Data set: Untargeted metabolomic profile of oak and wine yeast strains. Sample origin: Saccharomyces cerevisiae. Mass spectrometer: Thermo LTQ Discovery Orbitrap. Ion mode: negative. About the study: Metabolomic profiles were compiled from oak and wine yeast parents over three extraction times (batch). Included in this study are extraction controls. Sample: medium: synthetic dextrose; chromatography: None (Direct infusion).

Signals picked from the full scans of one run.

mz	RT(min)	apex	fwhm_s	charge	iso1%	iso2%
354.829	0.18	5.6e4	5	-	-	-
370.804	0.18	5.5e4	3	-	-	-
699.710	0.18	3.9e4	5	-	-	-
332.847	0.18	3.6e4	7	-	-	-
75.009	0.18	3.4e4	6	-	-	-
472.781	0.18	3.0e4	5	-	-	-
81.654	0.18	2.6e4	3	-	-	-
96.960	0.19	9.3e6	6	-	-	-
164.090	0.19	1.0e5	12	-	-	-
87.009	0.20	4.6e4	28	-	-	-
657.215	0.20	3.6e4	3	-	-	-
72.977	0.20	3.2e4	2	-	-	-
326.618	0.21	1.8e5	4	-	-	-
164.104	0.21	9.8e4	6	-	-	-
118.942	0.21	4.3e4	9	-	-	-
216.919	0.22	1.2e5	7	-	-	-
195.686	0.22	6.0e4	22	-	-	-
679.539	0.22	4.8e4	7	-	-	-
656.785	0.22	3.1e5	3	-	-	-
194.937	0.22	2.1e5	8	-	-	-
232.893	0.22	2.0e5	6	-	-	-
656.840	0.22	1.6e5	3	-	-	-
657.074	0.22	1.5e5	4	-	-	-
164.148	0.22	8.6e4	7	-	-	-
164.188	0.22	8.5e4	2	-	-	-
72.949	0.22	8.3e4	2	-	-	-
657.117	0.22	7.5e4	3	-	-	-
164.133	0.22	7.4e4	3	-	-	-
164.171	0.22	6.9e4	3	-	-	-
326.640	0.22	5.3e4	4	-	-	-
72.966	0.22	4.8e4	10	-	-	-
656.759	0.23	2.0e5	4	-	-	-
314.979	0.23	1.6e5	8	-	-	-
495.042	0.23	1.4e5	7	-	-	-
164.162	0.23	1.1e5	4	-	-	-
479.068	0.23	8.4e4	4	-	-	-
156.991	0.23	6.5e4	9	-	-	-
206.937	0.23	6.4e4	8	-	-	-
254.958	0.23	6.3e4	9	-	-	-
72.960	0.23	5.9e4	26	-	-	-
434.929	0.23	4.9e4	7	-	-	-
238.984	0.23	4.0e4	8	-	-	-
656.080	0.24	2.1e5	4	-	-	-
164.070	0.24	7.4e4	7	-	-	-
208.974	0.24	4.0e4	6	-	-	-
270.839	0.24	3.9e4	3	-	-	-
656.375	0.25	4.2e5	3	-	-	-
299.005	0.25	7.9e4	7	-	-	-
656.499	0.26	4.9e5	2	-	-	-
656.550	0.26	3.2e5	5	-	-	-
178.963	0.26	7.5e4	12	-	-	-
224.948	0.26	7.2e4	8	-	-	-
450.902	0.26	5.3e4	7	-	-	-
314.988	0.26	5.1e4	6	-	-	-
699.702	0.26	4.5e4	2	-	-	-
656.397	0.26	3.5e5	6	-	-	-
277.033	0.26	3.3e5	8	-	-	-
164.085	0.26	8.8e4	4	-	-	-
217.012	0.26	5.5e4	11	-	-	-
485.906	0.26	4.7e4	7	-	-	-
83.014	0.26	3.8e4	8	-	-	-
656.613	0.27	3.8e5	7	-	-	-
72.952	0.27	8.3e4	15	-	-	-
72.911	0.27	4.4e4	3	-	-	-
196.398	0.27	2.7e4	9	-	-	-
656.797	0.28	1.8e5	4	-	-	-
164.197	0.28	6.0e4	5	-	-	-
72.913	0.28	5.7e4	3	-	-	-
72.886	0.28	2.6e4	3	-	-	-
655.938	0.29	1.6e5	3	-	-	-
134.916	0.29	7.6e4	11	-	-	-
194.947	0.29	6.7e4	10	-	-	-
326.575	0.29	5.1e4	9	-	-	-
158.970	0.29	5.1e4	8	-	-	-
656.772	0.30	2.7e5	5	-	-	-
326.592	0.30	2.2e5	3	-	-	-
656.936	0.30	1.6e5	3	-	-	-
657.287	0.30	6.3e4	6	-	-	-
164.220	0.30	5.7e4	3	-	-	-
164.260	0.30	5.6e4	5	-	-	-
164.229	0.30	5.5e4	4	-	-	-
168.991	0.30	5.4e4	8	-	-	-
72.993	0.30	5.4e4	6	-	-	-
397.075	0.30	4.8e4	8	-	-	-
164.239	0.30	4.8e4	6	-	-	-
164.250	0.30	4.6e4	6	-	-	-
164.216	0.30	4.0e4	6	-	-	-
232.902	0.30	3.8e4	6	-	-	-
201.038	0.30	2.6e4	4	-	-	-
326.584	0.30	1.6e5	4	-	-	-
164.076	0.30	8.9e4	4	-	-	-
164.208	0.30	6.1e4	6	-	-	-
337.205	0.30	5.2e4	5	-	-	-
72.973	0.30	4.1e4	10	-	-	-
656.730	0.31	6.8e5	5	-	-	-
164.201	0.31	1.2e5	1	-	-	-
164.173	0.31	1.1e5	3	-	-	-
72.972	0.31	7.7e4	3	-	-	-
164.168	0.31	6.6e4	5	-	-	-
72.968	0.31	5.7e4	2	-	-	-
72.974	0.31	5.5e4	4	-	-	-
178.973	0.31	4.0e4	8	-	-	-
157.124	0.31	3.9e4	9	-	-	-
72.981	0.31	3.5e4	4	-	-	-
164.185	0.32	8.6e4	14	-	-	-
72.963	0.32	7.8e4	7	-	-	-
72.951	0.32	7.5e4	11	-	-	-
336.961	0.32	2.9e4	3	-	-	-
164.135	0.33	1.3e5	8	-	-	-
164.179	0.33	7.2e4	2	-	-	-
115.017	0.33	4.3e4	9	-	-	-
656.744	0.34	2.8e5	2	-	-	-
657.081	0.34	9.3e4	3	-	-	-
164.113	0.34	9.0e4	15	-	-	-
657.198	0.34	8.1e4	5	-	-	-
72.984	0.34	6.2e4	9	-	-	-
164.194	0.34	5.5e4	3	-	-	-
72.987	0.34	4.6e4	5	-	-	-
172.098	0.34	3.9e4	3	-	-	-
220.887	0.34	3.0e4	2	-	-	-
367.105	0.34	1.8e5	6	-	-	-
657.022	0.34	6.4e4	6	-	-	-
205.035	0.34	5.3e4	13	-	-	-
366.109	0.34	5.2e4	5	-	-	-
159.030	0.34	4.6e4	14	-	-	-
141.017	0.34	4.4e4	12	-	-	-
657.107	0.34	4.0e4	3	-	-	-
143.108	0.34	3.8e4	11	-	-	-
327.301	0.34	3.2e4	4	-	-	-
656.288	0.35	2.7e5	3	-	-	-
72.929	0.35	8.0e4	2	-	-	-
164.162	0.35	7.5e4	6	-	-	-
164.079	0.35	7.4e4	10	-	-	-
72.925	0.35	4.8e4	8	-	-	-
656.089	0.36	3.4e5	3	-	-	-
656.380	0.36	3.2e5	4	-	-	-
164.056	0.36	1.1e5	6	-	-	-
164.041	0.36	9.5e4	1	-	-	-
164.044	0.36	8.4e4	7	-	-	-
164.103	0.36	7.8e4	3	-	-	-
164.013	0.36	3.9e4	3	-	-	-
656.539	0.37	4.5e5	7	-	-	-
164.142	0.37	1.0e5	5	-	-	-
656.359	0.38	3.7e5	6	-	-	-
72.948	0.38	7.5e4	8	-	-	-
326.633	0.38	5.4e4	9	-	-	-
99.009	0.38	3.5e4	5	-	-	-
656.591	0.39	2.8e5	3	-	-	-
326.581	0.39	7.5e4	4	-	-	-
72.940	0.39	6.1e4	2	-	-	-
656.212	0.39	2.5e5	5	-	-	-
656.135	0.39	1.3e5	4	-	-	-
164.116	0.39	6.8e4	8	-	-	-
656.262	0.40	4.8e5	5	-	-	-
656.070	0.40	2.5e5	2	-	-	-
72.921	0.40	7.9e4	6	-	-	-
164.065	0.40	7.9e4	4	-	-	-
72.918	0.40	6.5e4	5	-	-	-
164.026	0.40	6.2e4	4	-	-	-
157.064	0.40	6.1e4	10	-	-	-
308.198	0.40	3.6e4	9	-	-	-
72.966	0.41	8.9e4	8	-	-	-
159.007	0.41	7.2e4	8	-	-	-
164.179	0.41	6.9e4	12	-	-	-
79.958	0.41	3.3e4	4	-	-	-
326.603	0.42	2.3e5	4	-	-	-
655.941	0.42	1.8e5	2	-	-	-
655.979	0.42	1.7e5	8	3	180	-
655.891	0.42	1.4e5	3	-	-	-
164.037	0.42	7.2e4	5	-	-	-
656.477	0.43	3.9e5	4	-	-	-
326.598	0.43	2.4e5	4	-	-	-
164.147	0.43	8.1e4	22	-	-	-
656.425	0.43	3.6e5	4	-	-	-
656.338	0.43	3.0e5	3	-	-	-
164.086	0.43	8.8e4	7	-	-	-
164.197	0.44	8.0e4	5	-	-	-
72.991	0.44	5.4e4	5	-	-	-
72.985	0.44	5.1e4	4	-	-	-
72.994	0.44	4.9e4	15	-	-	-
164.246	0.44	4.6e4	4	-	-	-
656.414	0.45	4.0e5	4	-	-	-
656.208	0.45	3.2e5	2	-	-	-
656.076	0.45	1.9e5	2	-	-	-
656.752	0.45	1.5e5	6	-	-	-
656.038	0.45	1.4e5	5	-	-	-
164.061	0.45	1.0e5	8	-	-	-
72.910	0.45	5.8e4	6	-	-	-
72.937	0.46	5.9e4	15	-	-	-
164.206	0.46	5.7e4	3	-	-	-
656.491	0.47	3.0e5	2	-	-	-
656.877	0.47	1.5e5	5	-	-	-
657.129	0.47	1.2e5	5	-	-	-
164.190	0.47	8.6e4	13	-	-	-
164.202	0.47	6.7e4	5	-	-	-
164.224	0.47	5.7e4	6	-	-	-
656.574	0.47	3.6e5	5	-	-	-
657.031	0.47	1.3e5	3	-	-	-
72.953	0.47	7.9e4	14	-	-	-
164.233	0.47	6.0e4	3	-	-	-
